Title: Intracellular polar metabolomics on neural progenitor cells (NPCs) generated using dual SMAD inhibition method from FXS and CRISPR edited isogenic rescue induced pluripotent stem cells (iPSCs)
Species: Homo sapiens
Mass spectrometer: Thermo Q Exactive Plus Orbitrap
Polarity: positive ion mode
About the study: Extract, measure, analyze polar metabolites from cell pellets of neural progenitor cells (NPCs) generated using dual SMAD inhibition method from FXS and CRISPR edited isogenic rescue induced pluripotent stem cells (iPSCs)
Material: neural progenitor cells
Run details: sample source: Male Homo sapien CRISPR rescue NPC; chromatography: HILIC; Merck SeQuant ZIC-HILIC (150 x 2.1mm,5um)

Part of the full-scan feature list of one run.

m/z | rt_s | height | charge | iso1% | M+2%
88.076 | 23 | 4.1e6 | - | - | -
105.102 | 28 | 2.4e6 | - | - | -
105.102 | 36 | 2.5e6 | - | - | -
104.107 | 38 | 7.1e6 | - | - | -
130.159 | 51 | 1.3e7 | 1 | 8 | -
105.102 | 51 | 2.6e6 | - | - | -
88.076 | 58 | 4.3e6 | - | - | -
105.102 | 58 | 2.6e6 | - | - | -
144.982 | 65 | 7.2e5 | - | - | -
105.102 | 69 | 2.5e6 | - | - | -
119.090 | 82 | 8.9e5 | - | - | -
237.196 | 88 | 9.3e5 | - | - | -
144.982 | 88 | 7.7e5 | - | - | -
98.072 | 89 | 5.8e5 | - | - | -
88.076 | 94 | 4.4e6 | - | - | -
105.102 | 94 | 2.9e6 | - | - | -
72.081 | 97 | 6.1e5 | - | - | -
144.982 | 102 | 7.3e5 | - | - | -
339.289 | 107 | 5.7e5 | - | - | -
627.534 | 108 | 1.4e6 | 1 | 46 | -
504.323 | 108 | 1.1e6 | 1 | 32 | -
788.544 | 108 | 1.1e6 | 1 | 42 | -
812.543 | 108 | 9.6e5 | 1 | 52 | -
762.527 | 108 | 8.8e5 | 1 | 53 | 17
625.518 | 108 | 7.8e5 | 1 | 39 | -
790.559 | 108 | 7.6e5 | 1 | 52 | -
840.573 | 108 | 7.5e5 | 1 | 55 | -
904.589 | 108 | 6.9e5 | 1 | 56 | -
814.557 | 108 | 6.5e5 | 1 | 48 | -
629.550 | 108 | 4.7e5 | 1 | 37 | -
532.354 | 108 | 4.7e5 | 1 | 33 | -
663.453 | 110 | 2.4e6 | 1 | 46 | 10
766.537 | 110 | 1.8e6 | 1 | 47 | -
680.479 | 110 | 1.0e6 | 1 | 45 | -
936.652 | 110 | 6.5e5 | 2 | 90 | -
750.541 | 110 | 6.1e5 | 1 | 46 | -
752.557 | 110 | 5.3e5 | 1 | 47 | -
768.552 | 111 | 1.7e6 | 1 | 45 | 24
744.553 | 111 | 1.2e6 | 1 | 50 | 22
430.380 | 111 | 8.3e5 | 1 | 31 | -
716.522 | 111 | 6.2e5 | 1 | 43 | -
914.639 | 111 | 5.9e5 | 2 | 87 | -
834.599 | 111 | 5.0e5 | 1 | 58 | -
892.626 | 111 | 4.9e5 | 2 | 92 | -
724.527 | 111 | 4.8e5 | 1 | 49 | 26
742.537 | 111 | 4.7e5 | 1 | 48 | -
784.584 | 113 | 6.7e6 | 1 | 49 | -
782.568 | 113 | 4.2e6 | 1 | 48 | -
810.599 | 113 | 4.1e6 | 1 | 49 | -
808.584 | 113 | 3.8e6 | 1 | 47 | -
836.615 | 113 | 9.1e5 | 1 | 53 | -
838.629 | 113 | 7.8e5 | 1 | 47 | 26
87.400 | 113 | 6.5e5 | - | - | -
760.584 | 114 | 3.4e7 | 1 | 48 | 13
758.568 | 114 | 1.6e7 | 1 | 45 | -
786.599 | 114 | 1.3e7 | 1 | 46 | 22
812.614 | 114 | 2.3e6 | 1 | 50 | 27
84.509 | 114 | 1.7e6 | - | - | -
184.073 | 114 | 1.1e6 | - | - | -
84.620 | 114 | 8.2e5 | - | - | -
84.285 | 114 | 8.1e5 | - | - | -
780.553 | 114 | 7.4e5 | 1 | 49 | -
732.553 | 115 | 1.8e7 | 1 | 41 | -
734.568 | 115 | 7.5e6 | 1 | 44 | 12
706.537 | 115 | 3.6e6 | 1 | 41 | 11
730.537 | 115 | 3.1e6 | 1 | 51 | -
756.553 | 115 | 2.5e6 | 1 | 39 | -
704.522 | 115 | 1.1e6 | 1 | 52 | -
81.394 | 115 | 9.6e5 | - | - | -
393.285 | 117 | 4.8e6 | 1 | 23 | -
376.259 | 117 | 3.3e6 | 1 | 21 | -
746.604 | 117 | 1.2e6 | 1 | 51 | -
400.305 | 117 | 8.2e5 | 1 | 27 | -
444.331 | 117 | 7.5e5 | 1 | 32 | -
356.279 | 118 | 6.6e5 | - | - | -
387.180 | 120 | 2.1e7 | 1 | 24 | 3
404.206 | 120 | 6.6e6 | 1 | 25 | 4
432.237 | 120 | 3.8e6 | 1 | 26 | 5
105.070 | 120 | 3.4e6 | 1 | 9 | -
267.122 | 120 | 1.8e6 | 1 | 14 | -
415.211 | 120 | 1.7e6 | 1 | 28 | -
121.065 | 120 | 1.3e6 | - | - | -
119.049 | 120 | 8.8e5 | - | - | -
91.055 | 120 | 6.9e5 | - | - | -
118.065 | 120 | 6.1e5 | - | - | -
281.102 | 120 | 5.4e5 | - | - | -
243.183 | 121 | 9.2e5 | 2 | 31 | -
283.117 | 121 | 8.9e5 | - | - | -
209.060 | 121 | 5.5e5 | - | - | -
520.508 | 122 | 9.3e5 | 1 | 34 | -
316.211 | 122 | 7.4e5 | - | - | -
123.081 | 122 | 7.2e5 | - | - | -
288.253 | 122 | 6.8e5 | - | - | -
97.065 | 122 | 4.8e5 | - | - | -
530.324 | 124 | 2.5e6 | - | - | -
532.340 | 124 | 2.0e6 | 1 | 39 | -
328.232 | 124 | 8.8e5 | - | - | -
255.159 | 124 | 8.4e5 | - | - | -
254.159 | 124 | 7.5e5 | - | - | -
228.196 | 124 | 7.0e5 | - | - | -
284.206 | 125 | 5.8e7 | 1 | 12 | 1
103.076 | 125 | 1.6e7 | 1 | 6 | -
147.101 | 125 | 6.7e6 | 1 | 8 | -
267.180 | 125 | 4.0e6 | 1 | 15 | -
703.574 | 125 | 3.2e6 | 1 | 45 | 17
268.211 | 125 | 1.2e6 | - | - | -
504.308 | 125 | 8.5e5 | - | - | -
191.128 | 125 | 8.0e5 | - | - | -
133.086 | 125 | 8.0e5 | - | - | -
89.060 | 125 | 6.5e5 | - | - | -
240.180 | 127 | 1.7e8 | 1 | 11 | 1
223.154 | 127 | 4.8e7 | 1 | 11 | 1
487.298 | 127 | 6.2e6 | 2 | 53 | -
509.311 | 127 | 4.0e6 | 2 | 58 | -
502.292 | 127 | 4.0e6 | 1 | 28 | -
531.325 | 127 | 3.0e6 | 2 | 44 | -
149.023 | 127 | 2.5e6 | - | - | -
467.301 | 127 | 1.3e6 | 2 | 54 | -
489.314 | 127 | 9.3e5 | 2 | 53 | -
241.164 | 127 | 6.8e5 | - | - | -
480.308 | 127 | 6.1e5 | - | - | -
241.178 | 127 | 6.0e5 | - | - | -
511.327 | 127 | 6.0e5 | 2 | 38 | -
597.363 | 127 | 4.8e5 | 2 | 66 | -
443.272 | 128 | 8.6e6 | 2 | 42 | -
465.285 | 128 | 7.8e6 | 2 | 45 | -
421.259 | 128 | 7.3e6 | 2 | 46 | -
868.509 | 128 | 3.7e6 | 1 | 38 | -
912.536 | 128 | 2.0e6 | 1 | 51 | -
445.288 | 128 | 1.9e6 | 2 | 41 | -
423.274 | 128 | 1.7e6 | 2 | 62 | -
553.337 | 128 | 1.5e6 | 2 | 69 | -
956.562 | 128 | 1.2e6 | 1 | 46 | 27
828.514 | 128 | 1.2e6 | 1 | 51 | -
575.351 | 128 | 9.7e5 | - | - | -
454.293 | 128 | 7.4e5 | - | - | -
79.603 | 128 | 6.8e5 | - | - | -
522.355 | 128 | 6.2e5 | - | - | -
82.049 | 128 | 6.0e5 | - | - | -
77.157 | 128 | 5.8e5 | - | - | -
72.265 | 128 | 5.7e5 | - | - | -
392.748 | 128 | 5.1e5 | - | - | -
74.767 | 128 | 5.0e5 | - | - | -
456.772 | 128 | 4.9e5 | - | - | -
79.659 | 128 | 4.9e5 | - | - | -
84.495 | 128 | 4.7e5 | - | - | -
824.483 | 130 | 4.3e6 | 1 | 44 | -
740.462 | 130 | 2.6e6 | 1 | 38 | 11
401.261 | 130 | 2.1e6 | 2 | 31 | -
390.732 | 130 | 1.3e6 | 2 | 47 | -
412.745 | 130 | 1.2e6 | 2 | 43 | -
379.248 | 130 | 1.2e6 | 2 | 55 | -
434.758 | 130 | 9.7e5 | 2 | 40 | -
77.213 | 130 | 8.0e5 | - | - | -
872.540 | 130 | 6.7e5 | 1 | 50 | -
82.105 | 130 | 5.8e5 | - | - | -
616.715 | 130 | 5.7e5 | - | - | -
72.321 | 130 | 4.8e5 | - | - | -
736.431 | 131 | 6.0e6 | 1 | 40 | -
780.457 | 131 | 5.8e6 | 1 | 37 | -
557.011 | 131 | 5.5e6 | 3 | 102 | -
826.498 | 131 | 4.9e6 | 2 | 83 | -
399.246 | 131 | 4.4e6 | 2 | 43 | -
696.436 | 131 | 3.0e6 | 1 | 32 | 10
652.410 | 131 | 2.2e6 | 1 | 32 | 9
870.524 | 131 | 2.1e6 | 2 | 66 | -
608.385 | 131 | 1.4e6 | 1 | 26 | -
496.339 | 131 | 1.0e6 | 1 | 29 | -
785.492 | 131 | 7.1e5 | - | - | -
368.719 | 131 | 6.6e5 | 2 | 42 | -
707.920 | 131 | 6.5e5 | - | - | -
845.412 | 131 | 6.2e5 | 1 | 40 | -
716.434 | 132 | 2.6e7 | 2 | 74 | -
804.486 | 132 | 7.4e6 | 2 | 81 | -
542.336 | 132 | 6.5e6 | 3 | 92 | -
571.686 | 132 | 5.0e6 | 3 | 90 | -
692.405 | 132 | 4.6e6 | 1 | 37 | -
586.362 | 132 | 4.2e6 | 3 | 80 | -
512.985 | 132 | 4.0e6 | 3 | 89 | -
648.379 | 132 | 3.2e6 | 1 | 34 | -
601.037 | 132 | 2.7e6 | 3 | 92 | -
615.713 | 132 | 2.1e6 | 3 | 92 | -
377.232 | 132 | 1.6e6 | 2 | 39 | -
79.603 | 132 | 1.3e6 | - | - | -
483.634 | 132 | 1.2e6 | 3 | 88 | -
630.722 | 132 | 1.2e6 | 3 | 64 | -
892.538 | 132 | 1.2e6 | 2 | 63 | -
79.659 | 132 | 9.0e5 | - | - | -
585.860 | 132 | 8.4e5 | - | - | -
521.985 | 132 | 7.2e5 | 3 | 70 | -
663.894 | 132 | 6.7e5 | 2 | 129 | -
507.309 | 132 | 6.4e5 | 3 | 51 | -
915.052 | 132 | 5.4e5 | - | - | -
672.408 | 134 | 2.9e7 | 2 | 68 | -
694.421 | 134 | 2.8e7 | 2 | 73 | -
650.395 | 134 | 2.8e7 | 2 | 65 | -
628.382 | 134 | 2.5e7 | 2 | 60 | -
738.447 | 134 | 2.0e7 | 2 | 75 | -
760.460 | 134 | 1.6e7 | 2 | 75 | -
782.473 | 134 | 1.2e7 | 2 | 75 | -
527.660 | 134 | 5.8e6 | 3 | 84 | -
848.512 | 134 | 3.2e6 | 2 | 79 | -
498.309 | 134 | 2.4e6 | 3 | 68 | -
74.712 | 134 | 1.5e6 | - | - | -
72.266 | 134 | 1.4e6 | - | - | -
77.158 | 134 | 1.4e6 | - | - | -
253.164 | 134 | 1.1e6 | - | - | -
74.767 | 134 | 9.9e5 | - | - | -
82.049 | 134 | 9.5e5 | - | - | -
72.321 | 134 | 8.7e5 | - | - | -
270.191 | 134 | 7.9e5 | - | - | -
645.063 | 134 | 7.4e5 | 3 | 102 | -
84.495 | 134 | 7.4e5 | - | - | -
536.660 | 134 | 5.7e5 | 3 | 118 | -
86.941 | 134 | 5.4e5 | - | - | -
84.551 | 134 | 5.3e5 | - | - | -
685.906 | 134 | 5.3e5 | 2 | 60 | -
551.335 | 134 | 4.7e5 | - | - | -
606.369 | 135 | 2.1e7 | 2 | 57 | -
604.353 | 135 | 1.8e6 | 1 | 30 | -
713.334 | 135 | 9.8e5 | - | - | -
801.387 | 135 | 9.4e5 | 1 | 37 | -
564.359 | 135 | 9.1e5 | 1 | 39 | -
757.360 | 135 | 8.9e5 | 1 | 27 | -
575.842 | 135 | 8.3e5 | 2 | 45 | -
520.332 | 135 | 8.0e5 | - | - | -
761.393 | 135 | 5.4e5 | - | - | -
717.369 | 135 | 5.4e5 | - | - | -
889.438 | 135 | 5.1e5 | - | - | -
629.314 | 135 | 4.9e5 | - | - | -
584.356 | 137 | 1.6e7 | 2 | 55 | -
209.138 | 137 | 1.3e7 | 1 | 10 | -
562.343 | 137 | 1.1e7 | 2 | 57 | -
540.330 | 137 | 6.9e6 | 2 | 58 | -
226.165 | 137 | 1.7e6 | - | - | -
619.868 | 137 | 8.8e5 | 2 | 85 | -
560.327 | 137 | 8.5e5 | 1 | 35 | -
476.306 | 137 | 7.2e5 | - | - | -
432.280 | 137 | 7.1e5 | - | - | -
641.882 | 137 | 7.0e5 | - | - | -
516.302 | 137 | 5.8e5 | - | - | -
518.317 | 138 | 4.2e6 | 2 | 53 | -
496.303 | 138 | 2.2e6 | 2 | 51 | -
226.180 | 138 | 1.2e6 | - | - | -
474.290 | 138 | 1.0e6 | 2 | 45 | -
597.855 | 138 | 8.8e5 | 2 | 59 | -
531.816 | 138 | 6.3e5 | 2 | 51 | -
708.420 | 138 | 5.3e5 | - | - | -
244.190 | 138 | 4.8e5 | - | - | -
388.253 | 140 | 9.0e5 | 1 | 18 | -
165.031 | 140 | 7.3e5 | - | - | -
553.829 | 140 | 6.7e5 | 2 | 84 | -
452.277 | 140 | 5.5e5 | - | - | -
753.794 | 140 | 5.2e5 | 3 | 93 | -
165.112 | 141 | 5.7e6 | - | - | -
182.139 | 141 | 6.3e5 | - | - | -
344.227 | 142 | 1.0e6 | - | - | -
300.201 | 144 | 6.5e5 | - | - | -
302.196 | 145 | 7.8e5 | - | - | -
283.175 | 145 | 7.6e5 | - | - | -
192.159 | 145 | 6.5e5 | - | - | -
239.148 | 147 | 1.5e6 | - | - | -
239.139 | 147 | 5.7e5 | - | - | -
122.081 | 150 | 1.0e7 | 1 | 5 | -
195.123 | 151 | 1.4e6 | 1 | 9 | -
159.113 | 151 | 7.0e5 | - | - | -
217.999 | 152 | 5.5e5 | - | - | -
114.091 | 154 | 5.3e6 | 1 | 7 | -
86.097 | 155 | 1.9e6 | 1 | 5 | -
194.084 | 155 | 9.2e5 | - | - | -
105.102 | 157 | 3.2e6 | - | - | -
181.026 | 157 | 5.2e5 | - | - | -
365.157 | 164 | 6.8e5 | 1 | 18 | -
321.130 | 167 | 6.8e5 | - | - | -
151.096 | 168 | 7.3e5 | - | - | -
143.081 | 168 | 5.5e5 | - | - | -
409.183 | 168 | 5.1e5 | - | - | -
206.138 | 174 | 2.1e6 | 1 | 10 | -
298.096 | 175 | 4.7e5 | - | - | -
202.180 | 184 | 1.2e6 | 1 | 11 | -
277.104 | 184 | 6.2e5 | - | - | -
91.055 | 185 | 5.8e5 | - | - | -
123.055 | 191 | 7.6e6 | 1 | 7 | -
144.982 | 196 | 1.0e6 | - | - | -
91.055 | 200 | 9.2e5 | - | - | -
105.102 | 201 | 3.0e6 | - | - | -
72.081 | 203 | 7.0e5 | - | - | -
178.122 | 207 | 4.3e7 | 1 | 12 | -
124.087 | 207 | 3.3e6 | - | - | -
246.170 | 207 | 1.5e6 | 1 | 16 | -
105.102 | 210 | 3.1e6 | - | - | -
91.055 | 213 | 8.5e5 | 1 | 10 | -
88.076 | 214 | 4.9e6 | - | - | -
127.123 | 214 | 4.1e6 | 1 | 8 | -
168.069 | 214 | 2.2e6 | - | - | -
251.139 | 214 | 1.4e6 | 1 | 16 | -
206.025 | 214 | 1.1e6 | 1 | 6 | -
130.159 | 214 | 1.0e6 | - | - | -
121.040 | 220 | 1.0e6 | - | - | -
139.050 | 220 | 6.4e5 | - | - | -
157.170 | 220 | 6.1e5 | - | - | -
127.087 | 221 | 6.2e5 | - | - | -
170.081 | 224 | 1.6e7 | 1 | 9 | 1
105.102 | 224 | 3.1e6 | - | - | -
152.070 | 224 | 2.7e6 | 1 | 9 | -
134.060 | 224 | 5.3e5 | - | - | -
271.074 | 226 | 1.2e6 | 1 | 11 | 4
150.055 | 231 | 5.2e5 | 1 | 10 | -
168.065 | 233 | 4.7e5 | 1 | 12 | -
209.102 | 239 | 4.8e5 | - | - | -
232.154 | 240 | 1.4e7 | 1 | 12 | 1
104.107 | 240 | 6.0e6 | - | - | -
88.076 | 240 | 5.0e6 | - | - | -
150.112 | 240 | 1.3e6 | 1 | 6 | -
105.102 | 243 | 3.1e6 | - | - | -
72.081 | 247 | 9.0e5 | - | - | -
134.027 | 259 | 1.2e6 | - | - | -
88.022 | 259 | 6.3e5 | - | - | -
74.097 | 260 | 3.0e6 | - | - | -
124.087 | 264 | 4.0e6 | - | - | -
171.113 | 264 | 2.8e6 | - | - | -
127.087 | 264 | 7.9e5 | - | - | -
90.055 | 266 | 5.3e5 | - | - | -
220.118 | 267 | 4.8e7 | 1 | 10 | 1
136.062 | 267 | 1.4e7 | - | - | -
242.099 | 267 | 4.8e6 | 1 | 10 | -
202.107 | 267 | 3.1e6 | 1 | 11 | -
184.097 | 267 | 8.4e5 | 1 | 10 | -
198.079 | 272 | 5.6e5 | - | - | -
88.076 | 276 | 5.4e6 | - | - | -
127.123 | 276 | 3.8e6 | - | - | -
188.201 | 276 | 6.2e5 | 1 | 12 | -
114.066 | 279 | 2.3e6 | 1 | 4 | -
127.123 | 282 | 2.4e6 | - | - | -
105.102 | 283 | 3.9e6 | - | - | -
113.107 | 286 | 4.0e6 | - | - | -
127.123 | 286 | 3.0e6 | - | - | -
218.138 | 286 | 1.8e6 | 1 | 12 | -
90.092 | 286 | 1.3e6 | - | - | -
126.055 | 287 | 2.5e6 | - | - | -
73.077 | 287 | 5.8e5 | - | - | -
180.138 | 287 | 5.4e5 | 1 | 12 | -
166.086 | 289 | 8.0e6 | 1 | 11 | -
144.982 | 289 | 9.1e5 | - | - | -
127.087 | 289 | 7.4e5 | - | - | -
103.054 | 289 | 4.9e5 | - | - | -
120.081 | 290 | 7.8e6 | 1 | 8 | -
88.076 | 292 | 6.7e6 | 1 | 5 | -
234.077 | 293 | 1.1e6 | - | - | -
104.118 | 295 | 1.1e6 | - | - | -
88.076 | 296 | 7.1e6 | 1 | 5 | -
105.102 | 302 | 4.4e6 | - | - | -
137.046 | 306 | 5.7e5 | - | - | -
105.102 | 307 | 4.9e6 | 1 | 5 | -
127.123 | 307 | 2.1e6 | - | - | -
72.081 | 307 | 1.9e6 | - | - | -
117.139 | 307 | 5.4e5 | - | - | -
112.051 | 307 | 5.1e5 | - | - | -
200.176 | 309 | 5.5e5 | - | - | -
144.982 | 310 | 8.2e6 | - | - | -
124.087 | 310 | 7.6e6 | 1 | 8 | -
88.076 | 310 | 7.0e6 | - | - | -
125.071 | 310 | 4.9e6 | - | - | -
123.055 | 310 | 4.4e6 | - | - | -
220.118 | 310 | 4.2e6 | - | - | -
146.980 | 310 | 3.5e6 | - | - | -
284.206 | 310 | 2.1e6 | - | - | -
240.180 | 310 | 2.0e6 | - | - | -
276.195 | 310 | 1.5e6 | 1 | 19 | -
95.061 | 310 | 1.3e6 | - | - | -
170.081 | 310 | 1.3e6 | - | - | -
202.180 | 310 | 8.3e5 | - | - | -
112.087 | 310 | 8.3e5 | - | - | -
98.072 | 310 | 7.4e5 | - | - | -
91.055 | 310 | 7.2e5 | - | - | -
139.018 | 310 | 5.8e5 | - | - | -
155.154 | 310 | 5.3e5 | - | - | -
760.583 | 310 | 5.3e5 | - | - | -
126.103 | 312 | 5.9e5 | - | - | -
74.097 | 313 | 5.3e6 | - | - | -
104.118 | 313 | 1.1e6 | - | - | -
127.087 | 313 | 8.6e5 | - | - | -
87.092 | 313 | 7.4e5 | - | - | -
132.102 | 316 | 6.6e6 | 1 | 7 | -
136.062 | 318 | 9.6e6 | - | - | -
95.061 | 319 | 1.1e6 | 1 | 6 | -
344.204 | 328 | 7.2e5 | - | - | -
360.179 | 329 | 3.8e6 | 1 | 15 | 5
198.087 | 329 | 2.5e6 | - | - | -
104.107 | 330 | 4.0e6 | - | - | -
174.149 | 332 | 2.2e6 | 1 | 12 | -
450.193 | 332 | 1.9e6 | - | - | -
738.287 | 332 | 1.2e6 | - | - | -
315.017 | 332 | 5.1e5 | - | - | -
204.123 | 333 | 1.3e7 | 1 | 10 | 1
239.125 | 333 | 5.8e5 | - | - | -
976.385 | 333 | 5.0e5 | 1 | 52 | -
132.102 | 335 | 5.8e6 | - | - | -
753.254 | 335 | 8.5e5 | 1 | 34 | 22
297.159 | 335 | 7.2e5 | - | - | -
